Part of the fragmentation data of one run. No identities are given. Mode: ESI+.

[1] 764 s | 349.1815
| m/z | rel. int. |
|---|---|
| 349.182 | 999 |
| 347.170 | 162 |
| 347.136 | 145 |
| 279.068 | 106 |

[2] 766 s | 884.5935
| m/z | rel. int. |
|---|---|
| 884.592 | 999 |
| 714.450 | 634 |
| 713.445 | 501 |
| 89.056 | 355 |
| 147.081 | 167 |
| 133.082 | 143 |
| 165.087 | 128 |
| 277.216 | 115 |
| 233.168 | 112 |
| 435.214 | 110 |
| 107.966 | 94 |
| 207.139 | 94 |
| 233.190 | 91 |
| 539.307 | 83 |
| 867.560 | 81 |
| 318.163 | 78 |
| 419.220 | 73 |
| 90.043 | 70 |
| 117.090 | 70 |
| 741.439 | 70 |
| 320.249 | 68 |
| 755.450 | 68 |

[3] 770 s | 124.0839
| m/z | rel. int. |
|---|---|
| 124.085 | 999 |
| 83.062 | 99 |

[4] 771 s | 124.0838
| m/z | rel. int. |
|---|---|
| 124.082 | 999 |
| 83.055 | 63 |

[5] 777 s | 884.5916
| m/z | rel. int. |
|---|---|
| 884.598 | 999 |
| 713.443 | 631 |
| 714.445 | 286 |
| 233.190 | 141 |
| 868.569 | 131 |
| 177.110 | 124 |
| 867.571 | 111 |
| 147.082 | 99 |
| 89.054 | 88 |
| 121.061 | 85 |
| 191.106 | 81 |
| 234.190 | 72 |
| 165.091 | 71 |
| 525.290 | 62 |
| 271.162 | 60 |
| 259.198 | 58 |
| 304.233 | 58 |
| 715.461 | 58 |
| 169.058 | 50 |
| 277.212 | 50 |
| 714.920 | 48 |
| 142.056 | 46 |

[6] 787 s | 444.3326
| m/z | rel. int. |
|---|---|
| 427.307 | 999 |
| 444.336 | 544 |
| 315.182 | 470 |
| 133.083 | 207 |
| 428.310 | 171 |
| 233.191 | 160 |
| 121.064 | 159 |
| 209.118 | 124 |
| 89.055 | 121 |
| 277.217 | 113 |
| 165.087 | 112 |
| 316.182 | 81 |
| 177.110 | 49 |
| 337.166 | 45 |
| 429.314 | 35 |
| 134.087 | 32 |
| 164.112 | 32 |
| 149.089 | 30 |
| 119.082 | 28 |
| 122.058 | 27 |
| 195.978 | 27 |
| 277.284 | 26 |

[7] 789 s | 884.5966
| m/z | rel. int. |
|---|---|
| 884.596 | 999 |
| 713.443 | 644 |
| 714.448 | 302 |
| 233.185 | 265 |
| 133.084 | 110 |
| 277.215 | 108 |
| 463.238 | 86 |
| 867.568 | 84 |
| 177.120 | 79 |
| 715.458 | 71 |
| 89.056 | 68 |
| 757.482 | 68 |
| 714.195 | 66 |
| 865.201 | 64 |
| 192.139 | 62 |
| 868.577 | 60 |
| 83.082 | 57 |
| 150.065 | 55 |
| 199.093 | 55 |
| 347.168 | 55 |
| 485.315 | 53 |
| 113.127 | 51 |

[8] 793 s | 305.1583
| m/z | rel. int. |
|---|---|
| 305.158 | 999 |
| 91.051 | 142 |
| 303.139 | 131 |
| 82.943 | 78 |

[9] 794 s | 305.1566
| m/z | rel. int. |
|---|---|
| 305.159 | 999 |
| 262.060 | 110 |
| 288.816 | 102 |
| 303.137 | 77 |

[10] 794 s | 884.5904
| m/z | rel. int. |
|---|---|
| 884.594 | 999 |
| 713.442 | 589 |
| 715.446 | 199 |
| 133.087 | 193 |
| 233.188 | 189 |
| 714.462 | 173 |
| 714.409 | 162 |
| 89.056 | 156 |
| 177.110 | 124 |
| 278.214 | 89 |
| 87.041 | 85 |
| 131.058 | 85 |
| 545.387 | 84 |
| 193.119 | 72 |
| 669.423 | 72 |
| 277.090 | 67 |
| 90.060 | 65 |
| 160.119 | 63 |
| 537.804 | 59 |
| 277.224 | 58 |
| 214.026 | 56 |
| 757.465 | 56 |

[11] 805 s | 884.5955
| m/z | rel. int. |
|---|---|
| 884.598 | 999 |
| 713.445 | 867 |
| 133.083 | 269 |
| 233.192 | 267 |
| 714.456 | 234 |
| 801.488 | 167 |
| 89.055 | 151 |
| 715.449 | 148 |
| 277.217 | 130 |
| 246.108 | 102 |
| 658.199 | 72 |
| 412.246 | 70 |
| 286.818 | 65 |
| 122.066 | 63 |
| 121.060 | 60 |
| 134.086 | 60 |
| 475.963 | 60 |
| 87.041 | 58 |
| 191.147 | 58 |
| 643.021 | 58 |
| 165.069 | 56 |
| 135.114 | 53 |

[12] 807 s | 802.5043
| m/z | rel. int. |
|---|---|
| 802.507 | 999 |
| 798.551 | 75 |
| 669.426 | 65 |
| 199.091 | 53 |
| 233.190 | 48 |
| 567.287 | 41 |
| 799.554 | 37 |
| 90.058 | 35 |
| 301.160 | 35 |
| 261.212 | 32 |
| 303.141 | 31 |
| 277.215 | 31 |
| 480.257 | 28 |
| 670.440 | 28 |
| 375.197 | 27 |
| 799.224 | 27 |
| 497.354 | 26 |
| 391.189 | 26 |
| 729.418 | 26 |
| 671.433 | 24 |
| 223.033 | 24 |
| 271.166 | 24 |

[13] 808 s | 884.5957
| m/z | rel. int. |
|---|---|
| 884.595 | 999 |
| 713.444 | 657 |
| 714.450 | 515 |
| 89.056 | 266 |
| 277.211 | 220 |
| 233.193 | 153 |
| 715.453 | 135 |
| 757.479 | 118 |
| 133.083 | 102 |
| 867.570 | 102 |
| 131.076 | 100 |
| 642.142 | 87 |
| 397.216 | 84 |
| 132.067 | 82 |
| 745.424 | 82 |
| 882.639 | 75 |
| 394.866 | 69 |
| 93.059 | 62 |
| 138.126 | 62 |
| 321.238 | 62 |
| 234.193 | 60 |
| 287.146 | 60 |

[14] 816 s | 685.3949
| m/z | rel. int. |
|---|---|
| 685.400 | 999 |
| 683.409 | 74 |
| 683.379 | 67 |
| 625.389 | 31 |
| 627.407 | 30 |
| 220.982 | 29 |
| 271.208 | 26 |
| 626.392 | 24 |
| 523.290 | 23 |
| 614.378 | 22 |
| 243.120 | 20 |
| 669.446 | 20 |
| 442.943 | 19 |
| 545.241 | 19 |
| 576.828 | 19 |
| 326.775 | 18 |
| 602.056 | 18 |
| 359.017 | 17 |
| 493.312 | 17 |
| 226.953 | 16 |
| 302.818 | 16 |
| 309.132 | 16 |

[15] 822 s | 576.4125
| m/z | rel. int. |
|---|---|
| 576.413 | 999 |
| 559.389 | 295 |
| 277.217 | 154 |
| 133.084 | 149 |
| 89.055 | 142 |
| 233.190 | 141 |
| 165.090 | 78 |
| 121.062 | 66 |
| 560.387 | 55 |
| 147.079 | 43 |
| 177.112 | 35 |
| 447.263 | 31 |
| 234.191 | 25 |
| 278.219 | 23 |
| 149.095 | 20 |
| 561.388 | 19 |
| 209.117 | 18 |
| 87.040 | 18 |
| 321.244 | 17 |
| 135.078 | 15 |
| 134.086 | 13 |
| 265.164 | 12 |

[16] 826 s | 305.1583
| m/z | rel. int. |
|---|---|
| 305.159 | 999 |
| 303.140 | 101 |
| 107.963 | 92 |
| 303.112 | 67 |

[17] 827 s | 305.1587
| m/z | rel. int. |
|---|---|
| 305.155 | 999 |
| 303.138 | 171 |
| 82.941 | 56 |
| 258.979 | 54 |
| 147.053 | 52 |
| 212.237 | 41 |

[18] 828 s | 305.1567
| m/z | rel. int. |
|---|---|
| 305.159 | 999 |
| 303.138 | 269 |
| 303.179 | 85 |
| 184.888 | 48 |

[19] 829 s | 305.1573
| m/z | rel. int. |
|---|---|
| 305.161 | 999 |
| 303.147 | 164 |
| 136.977 | 52 |
| 212.246 | 48 |
| 113.059 | 42 |
| 303.111 | 42 |

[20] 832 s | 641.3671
| m/z | rel. int. |
|---|---|
| 641.371 | 999 |
| 639.371 | 118 |
| 581.396 | 37 |
| 563.350 | 20 |
| 588.241 | 20 |
| 133.085 | 19 |
| 472.246 | 19 |
| 502.655 | 19 |
| 264.976 | 17 |
| 157.122 | 16 |
| 283.264 | 15 |
| 594.741 | 15 |
| 366.270 | 14 |
| 527.042 | 14 |
| 542.766 | 14 |
| 284.809 | 14 |
| 313.200 | 14 |
| 216.062 | 13 |
| 500.802 | 13 |
| 582.383 | 13 |
| 181.083 | 12 |
| 184.887 | 12 |

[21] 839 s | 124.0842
| m/z | rel. int. |
|---|---|
| 124.085 | 999 |
| 83.056 | 45 |

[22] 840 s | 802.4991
| m/z | rel. int. |
|---|---|
| 802.504 | 999 |
| 729.405 | 74 |
| 798.554 | 72 |
| 375.204 | 53 |
| 463.254 | 52 |
| 669.419 | 48 |
| 347.161 | 41 |
| 799.543 | 40 |
| 551.299 | 37 |
| 155.065 | 35 |
| 171.059 | 32 |
| 89.056 | 31 |
| 435.220 | 27 |
| 567.297 | 27 |
| 288.923 | 26 |
| 234.175 | 24 |
| 713.449 | 24 |
| 127.035 | 23 |
| 303.136 | 23 |
| 670.434 | 23 |
| 271.149 | 22 |
| 391.196 | 21 |

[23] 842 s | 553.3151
| m/z | rel. int. |
|---|---|
| 553.319 | 999 |
| 551.321 | 220 |
| 550.648 | 103 |
| 551.284 | 88 |
| 216.934 | 86 |
| 414.804 | 76 |
| 493.317 | 63 |
| 231.063 | 55 |
| 320.127 | 52 |
| 488.767 | 50 |
| 188.060 | 48 |
| 494.333 | 48 |
| 134.993 | 46 |
| 270.166 | 42 |
| 307.167 | 42 |
| 550.325 | 42 |
| 377.167 | 40 |
| 520.329 | 40 |
| 274.139 | 38 |
| 381.188 | 38 |
| 494.281 | 38 |
| 522.305 | 36 |

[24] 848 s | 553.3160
| m/z | rel. int. |
|---|---|
| 553.320 | 999 |
| 551.328 | 133 |
| 89.058 | 51 |
| 522.315 | 43 |
| 482.262 | 42 |
| 449.287 | 38 |
| 500.295 | 38 |
| 421.008 | 33 |
| 550.652 | 33 |
| 493.308 | 32 |
| 133.057 | 30 |
| 349.971 | 30 |
| 493.334 | 30 |
| 349.680 | 29 |
| 551.617 | 29 |
| 310.885 | 28 |
| 541.826 | 28 |
| 352.913 | 27 |
| 387.157 | 27 |
| 176.971 | 25 |
| 523.324 | 25 |
| 129.086 | 24 |

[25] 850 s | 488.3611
| m/z | rel. int. |
|---|---|
| 471.334 | 999 |
| 488.362 | 849 |
| 359.209 | 312 |
| 89.055 | 263 |
| 233.190 | 234 |
| 277.218 | 165 |
| 133.084 | 159 |
| 121.062 | 154 |
| 472.340 | 125 |
| 165.092 | 90 |
| 177.111 | 77 |
| 473.345 | 59 |
| 147.077 | 56 |
| 209.113 | 48 |
| 119.085 | 37 |
| 360.206 | 34 |
| 166.089 | 29 |
| 87.040 | 28 |
| 271.160 | 27 |
| 278.226 | 26 |
| 149.098 | 24 |
| 167.103 | 23 |

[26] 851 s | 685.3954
| m/z | rel. int. |
|---|---|
| 685.398 | 999 |
| 683.410 | 78 |
| 625.391 | 38 |
| 283.263 | 15 |
| 424.223 | 14 |
| 485.249 | 14 |
| 636.984 | 13 |
| 620.382 | 12 |
| 382.851 | 12 |
| 682.604 | 11 |
| 190.906 | 11 |
| 255.996 | 10 |
| 626.381 | 10 |
| 149.094 | 10 |
| 343.954 | 10 |
| 675.371 | 9 |
| 500.872 | 8 |
| 545.824 | 8 |
| 197.976 | 8 |
| 216.917 | 8 |
| 456.275 | 8 |
| 548.360 | 8 |

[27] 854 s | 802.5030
| m/z | rel. int. |
|---|---|
| 802.504 | 999 |
| 798.548 | 87 |
| 669.425 | 58 |
| 729.409 | 53 |
| 375.210 | 47 |
| 463.247 | 45 |
| 567.291 | 44 |
| 799.553 | 35 |
| 287.150 | 34 |
| 243.121 | 33 |
| 419.220 | 31 |
| 464.269 | 31 |
| 391.194 | 28 |
| 479.246 | 27 |
| 730.396 | 27 |
| 199.095 | 24 |
| 523.292 | 22 |
| 257.140 | 21 |
| 595.321 | 21 |
| 271.154 | 20 |
| 311.289 | 20 |
| 158.967 | 18 |

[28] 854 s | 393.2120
| m/z | rel. int. |
|---|---|
| 393.213 | 999 |
| 256.956 | 130 |
| 226.949 | 120 |
| 391.184 | 90 |
| 325.067 | 83 |
| 226.068 | 73 |
| 90.976 | 70 |
| 280.913 | 70 |
| 319.140 | 67 |
| 158.960 | 63 |
| 344.660 | 60 |
| 347.001 | 50 |

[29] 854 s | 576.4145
| m/z | rel. int. |
|---|---|
| 576.414 | 999 |
| 559.388 | 328 |
| 133.084 | 144 |
| 233.190 | 141 |
| 277.217 | 126 |
| 89.055 | 112 |
| 560.393 | 57 |
| 121.062 | 53 |
| 165.090 | 50 |
| 447.262 | 43 |
| 177.113 | 36 |
| 147.077 | 35 |
| 87.041 | 28 |
| 234.194 | 24 |
| 209.118 | 21 |
| 149.094 | 16 |
| 561.390 | 15 |
| 321.245 | 13 |
| 163.109 | 13 |
| 221.140 | 12 |
| 278.220 | 12 |
| 253.142 | 10 |

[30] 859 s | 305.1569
| m/z | rel. int. |
|---|---|
| 305.158 | 999 |
| 91.053 | 84 |
| 212.236 | 55 |
| 248.960 | 43 |
| 303.146 | 31 |

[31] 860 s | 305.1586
| m/z | rel. int. |
|---|---|
| 305.156 | 999 |
| 303.138 | 267 |
| 192.027 | 89 |
| 90.971 | 65 |
| 214.021 | 62 |

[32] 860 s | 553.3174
| m/z | rel. int. |
|---|---|
| 553.318 | 999 |
| 551.326 | 340 |
| 550.629 | 112 |
| 158.963 | 57 |
| 551.638 | 56 |
| 478.293 | 41 |
| 505.267 | 40 |
| 493.313 | 37 |
| 289.948 | 35 |
| 424.925 | 33 |
| 524.431 | 33 |
| 543.870 | 33 |
| 369.863 | 31 |
| 112.118 | 28 |
| 127.037 | 27 |
| 145.959 | 25 |
| 282.286 | 23 |
| 389.901 | 23 |
| 483.001 | 23 |
| 286.038 | 21 |
| 393.991 | 20 |
| 303.950 | 19 |

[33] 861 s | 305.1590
| m/z | rel. int. |
|---|---|
| 305.158 | 999 |
| 303.147 | 119 |
| 91.051 | 65 |
| 303.189 | 59 |
| 240.040 | 53 |
| 80.945 | 45 |
| 233.096 | 29 |

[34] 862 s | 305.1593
| m/z | rel. int. |
|---|---|
| 305.158 | 999 |
| 303.136 | 80 |
| 160.034 | 65 |
| 212.227 | 63 |
| 302.874 | 32 |
| 303.374 | 30 |
| 302.968 | 26 |

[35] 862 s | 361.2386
| m/z | rel. int. |
|---|---|
| 361.238 | 999 |
| 158.962 | 201 |
| 90.973 | 170 |
| 359.223 | 131 |
| 226.947 | 56 |
| 107.966 | 51 |
| 159.960 | 33 |
| 359.083 | 33 |
| 271.936 | 30 |

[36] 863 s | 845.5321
| m/z | rel. int. |
|---|---|
| 845.530 | 999 |
| 841.578 | 271 |
| 842.580 | 112 |
| 713.456 | 48 |
| 133.086 | 37 |
| 233.190 | 34 |
| 824.546 | 33 |
| 311.296 | 28 |
| 287.142 | 27 |
| 199.091 | 25 |
| 221.138 | 25 |
| 354.970 | 20 |
| 774.430 | 19 |
| 842.646 | 19 |
| 714.454 | 19 |
| 757.469 | 19 |
| 435.223 | 18 |
| 639.348 | 17 |
| 118.066 | 16 |
| 261.110 | 16 |
| 769.771 | 16 |
| 843.600 | 16 |

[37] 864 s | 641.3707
| m/z | rel. int. |
|---|---|
| 641.371 | 999 |
| 639.375 | 59 |
| 186.128 | 27 |
| 437.287 | 18 |
| 639.228 | 17 |
| 272.123 | 14 |
| 576.375 | 12 |
| 438.243 | 12 |
| 399.045 | 11 |
| 434.974 | 11 |
| 505.765 | 11 |
| 523.315 | 11 |
| 638.652 | 11 |
| 227.127 | 11 |
| 309.141 | 10 |
| 511.173 | 10 |
| 544.310 | 10 |
| 226.945 | 10 |
| 237.036 | 10 |
| 460.959 | 9 |
| 537.342 | 9 |
| 288.948 | 9 |

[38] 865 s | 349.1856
| m/z | rel. int. |
|---|---|
| 349.186 | 999 |
| 347.167 | 105 |
| 138.100 | 43 |

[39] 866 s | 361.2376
| m/z | rel. int. |
|---|---|
| 361.238 | 999 |
| 226.949 | 102 |
| 158.963 | 62 |
| 359.229 | 36 |
| 90.972 | 29 |
| 165.091 | 29 |
| 291.912 | 15 |

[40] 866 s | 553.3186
| m/z | rel. int. |
|---|---|
| 553.318 | 999 |
| 551.319 | 243 |
| 550.633 | 153 |
| 476.537 | 43 |
| 482.262 | 42 |
| 226.949 | 39 |
| 194.953 | 38 |
| 126.024 | 34 |
| 205.097 | 34 |
| 544.878 | 34 |
| 89.058 | 33 |
| 223.950 | 33 |
| 551.401 | 33 |
| 551.631 | 33 |
| 242.844 | 29 |
| 128.949 | 27 |
| 500.296 | 27 |
| 493.326 | 26 |
| 323.918 | 25 |
| 483.274 | 25 |
| 522.307 | 25 |
| 249.018 | 24 |

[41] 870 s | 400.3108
| m/z | rel. int. |
|---|---|
| 271.156 | 999 |
| 383.283 | 525 |
| 121.063 | 260 |
| 209.114 | 135 |
| 384.287 | 111 |
| 272.161 | 105 |
| 89.056 | 79 |
| 183.105 | 75 |
| 177.097 | 71 |
| 207.141 | 71 |
| 395.731 | 71 |
| 385.279 | 64 |
| 384.259 | 60 |
| 175.097 | 56 |
| 130.970 | 51 |
| 216.932 | 47 |
| 234.192 | 47 |
| 384.235 | 47 |
| 90.058 | 45 |
| 164.113 | 45 |
| 165.095 | 45 |
| 400.315 | 45 |

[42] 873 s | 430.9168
| m/z | rel. int. |
|---|---|
| 226.950 | 999 |
| 90.973 | 493 |
| 415.260 | 292 |
| 158.963 | 222 |
| 428.730 | 200 |
| 428.229 | 133 |
| 133.084 | 119 |
| 362.919 | 95 |
| 221.146 | 92 |
| 295.102 | 84 |
| 87.039 | 76 |
| 80.946 | 73 |
| 362.980 | 73 |
| 295.972 | 68 |
| 177.108 | 62 |
| 234.152 | 60 |
| 237.061 | 60 |
| 252.886 | 60 |
| 429.279 | 60 |
| 228.983 | 54 |
| 327.203 | 51 |
| 184.890 | 49 |

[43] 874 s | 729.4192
| m/z | rel. int. |
|---|---|
| 729.424 | 999 |
| 727.433 | 32 |
| 320.871 | 28 |
| 158.960 | 21 |
| 420.889 | 20 |
| 270.920 | 18 |
| 686.461 | 18 |
| 319.138 | 15 |
| 313.207 | 15 |
| 226.949 | 14 |
| 283.029 | 13 |
| 362.937 | 13 |
| 397.262 | 13 |
| 215.119 | 12 |
| 249.215 | 12 |
| 311.917 | 12 |
| 235.964 | 11 |
| 352.905 | 11 |
| 549.815 | 11 |
| 121.101 | 10 |
| 243.082 | 10 |
| 252.874 | 10 |

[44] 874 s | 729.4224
| m/z | rel. int. |
|---|---|
| 729.424 | 999 |
| 727.423 | 100 |
| 226.951 | 60 |
| 158.965 | 19 |
| 657.294 | 17 |
| 80.948 | 17 |
| 666.935 | 16 |
| 726.514 | 15 |
| 726.592 | 15 |
| 526.818 | 15 |
| 430.887 | 14 |
| 525.830 | 13 |
| 273.128 | 13 |
| 488.870 | 13 |
| 498.889 | 12 |
| 506.380 | 12 |
| 352.909 | 12 |
| 420.896 | 12 |
| 674.685 | 12 |
| 333.125 | 11 |
| 260.910 | 11 |
| 285.804 | 11 |

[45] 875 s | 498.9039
| m/z | rel. int. |
|---|---|
| 226.953 | 999 |
| 496.330 | 308 |
| 497.238 | 261 |
| 433.247 | 213 |
| 489.304 | 209 |
| 177.115 | 177 |
| 90.972 | 173 |
| 495.317 | 137 |
| 362.926 | 114 |
| 163.108 | 110 |
| 430.913 | 93 |
| 89.057 | 89 |
| 158.960 | 86 |
| 233.188 | 86 |
| 278.227 | 80 |
| 134.086 | 72 |
| 304.202 | 70 |
| 431.768 | 67 |
| 350.201 | 65 |
| 452.189 | 65 |
| 490.301 | 65 |
| 461.270 | 59 |

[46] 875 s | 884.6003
| m/z | rel. int. |
|---|---|
| 884.601 | 999 |
| 133.084 | 320 |
| 226.953 | 284 |
| 233.190 | 273 |
| 89.055 | 227 |
| 277.220 | 209 |
| 234.193 | 136 |
| 199.093 | 92 |
| 315.179 | 82 |
| 867.601 | 74 |
| 177.122 | 69 |
| 867.563 | 67 |
| 150.063 | 66 |
| 191.102 | 61 |
| 498.929 | 59 |
| 336.924 | 56 |
| 121.058 | 49 |
| 655.366 | 49 |
| 211.155 | 48 |
| 437.895 | 48 |
| 869.573 | 48 |
| 755.442 | 46 |

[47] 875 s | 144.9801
| m/z | rel. int. |
|---|---|
| 121.963 | 999 |
| 144.980 | 849 |
| 123.963 | 140 |
| 131.958 | 98 |
| 122.968 | 29 |
| 103.954 | 16 |
| 133.958 | 14 |

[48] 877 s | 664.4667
| m/z | rel. int. |
|---|---|
| 664.468 | 999 |
| 233.190 | 169 |
| 277.217 | 168 |
| 133.083 | 147 |
| 647.441 | 143 |
| 89.055 | 133 |
| 165.092 | 50 |
| 121.059 | 43 |
| 147.078 | 42 |
| 278.222 | 41 |
| 648.441 | 40 |
| 177.113 | 39 |
| 321.243 | 37 |
| 234.194 | 32 |
| 265.164 | 26 |
| 150.064 | 25 |
| 163.107 | 24 |
| 209.115 | 20 |
| 649.438 | 19 |
| 131.067 | 17 |
| 235.132 | 16 |
| 259.211 | 16 |

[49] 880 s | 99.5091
| m/z | rel. int. |
|---|---|
| 97.008 | 999 |
| 87.999 | 946 |
| 98.002 | 343 |
| 91.004 | 191 |
| 92.943 | 168 |

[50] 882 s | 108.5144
| m/z | rel. int. |
|---|---|
| 96.005 | 999 |
| 87.000 | 743 |
| 86.002 | 196 |
| 97.977 | 171 |
| 77.995 | 162 |

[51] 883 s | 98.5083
| m/z | rel. int. |
|---|---|
| 86.999 | 999 |
| 97.007 | 360 |
| 96.005 | 142 |
| 88.000 | 134 |
| 90.944 | 75 |

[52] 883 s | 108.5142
| m/z | rel. int. |
|---|---|
| 96.005 | 999 |
| 87.000 | 941 |
| 86.005 | 400 |
| 105.011 | 239 |
| 98.009 | 232 |
| 94.008 | 226 |
| 106.011 | 155 |
| 77.996 | 135 |
| 104.077 | 135 |
| 95.027 | 116 |
| 99.943 | 90 |

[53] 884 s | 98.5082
| m/z | rel. int. |
|---|---|
| 96.005 | 999 |
| 87.000 | 438 |
| 87.999 | 139 |
| 97.000 | 114 |

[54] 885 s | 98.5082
| m/z | rel. int. |
|---|---|
| 86.999 | 999 |
| 96.004 | 442 |
| 77.993 | 164 |
| 97.007 | 157 |

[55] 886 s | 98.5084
| m/z | rel. int. |
|---|---|
| 87.000 | 999 |
| 96.005 | 378 |
| 96.065 | 116 |
| 97.006 | 116 |
| 88.000 | 90 |

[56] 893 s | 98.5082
| m/z | rel. int. |
|---|---|
| 96.005 | 999 |
| 87.001 | 966 |
| 77.994 | 416 |
| 86.001 | 118 |
| 87.999 | 93 |
| 88.951 | 79 |

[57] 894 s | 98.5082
| m/z | rel. int. |
|---|---|
| 87.000 | 999 |
| 96.005 | 631 |
| 86.003 | 84 |
| 95.006 | 57 |
| 76.996 | 51 |
| 97.001 | 51 |
| 77.992 | 47 |
| 90.004 | 37 |
| 90.943 | 33 |

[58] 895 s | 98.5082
| m/z | rel. int. |
|---|---|
| 87.001 | 999 |
| 96.005 | 813 |
| 90.941 | 92 |
| 96.080 | 28 |

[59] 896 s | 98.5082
| m/z | rel. int. |
|---|---|
| 87.000 | 999 |
| 96.006 | 948 |
| 97.008 | 124 |
| 90.942 | 99 |
| 82.993 | 82 |
| 88.003 | 63 |
| 95.909 | 57 |
| 95.009 | 48 |
| 88.950 | 38 |

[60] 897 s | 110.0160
| m/z | rel. int. |
|---|---|
| 87.000 | 999 |
| 96.004 | 493 |
| 99.010 | 244 |
| 97.007 | 177 |
| 98.007 | 113 |
| 77.995 | 67 |
| 88.000 | 67 |
| 86.002 | 57 |
| 108.015 | 42 |
| 96.080 | 40 |
| 99.944 | 40 |
| 90.003 | 38 |
| 87.045 | 28 |
| 90.938 | 28 |
| 95.007 | 26 |
| 106.003 | 24 |
| 88.947 | 12 |

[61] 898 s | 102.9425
| m/z | rel. int. |
|---|---|
| 87.000 | 999 |
| 96.006 | 302 |
| 99.943 | 302 |
| 97.007 | 275 |
| 77.996 | 89 |
| 88.016 | 84 |
| 96.925 | 82 |
| 90.953 | 80 |
| 98.999 | 80 |
| 98.092 | 72 |
| 91.950 | 68 |
| 86.000 | 58 |
| 86.971 | 36 |

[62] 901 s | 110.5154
| m/z | rel. int. |
|---|---|
| 87.000 | 999 |
| 96.007 | 439 |
| 97.007 | 154 |
| 99.943 | 146 |
| 77.994 | 107 |
| 88.001 | 70 |
| 91.945 | 57 |
| 90.946 | 48 |
| 106.009 | 48 |
| 99.001 | 38 |
| 82.993 | 34 |
| 99.923 | 34 |
| 98.007 | 31 |
| 86.002 | 30 |
| 105.012 | 29 |
| 107.921 | 28 |
| 108.957 | 25 |
| 101.944 | 23 |
| 77.965 | 21 |
| 105.939 | 20 |
| 78.086 | 17 |

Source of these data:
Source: Citrus sinensis
MS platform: maXis 4G
Study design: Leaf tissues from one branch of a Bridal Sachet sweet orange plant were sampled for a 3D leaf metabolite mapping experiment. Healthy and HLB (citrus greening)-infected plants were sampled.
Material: leaf
Extract: ethanol (100%)
Project: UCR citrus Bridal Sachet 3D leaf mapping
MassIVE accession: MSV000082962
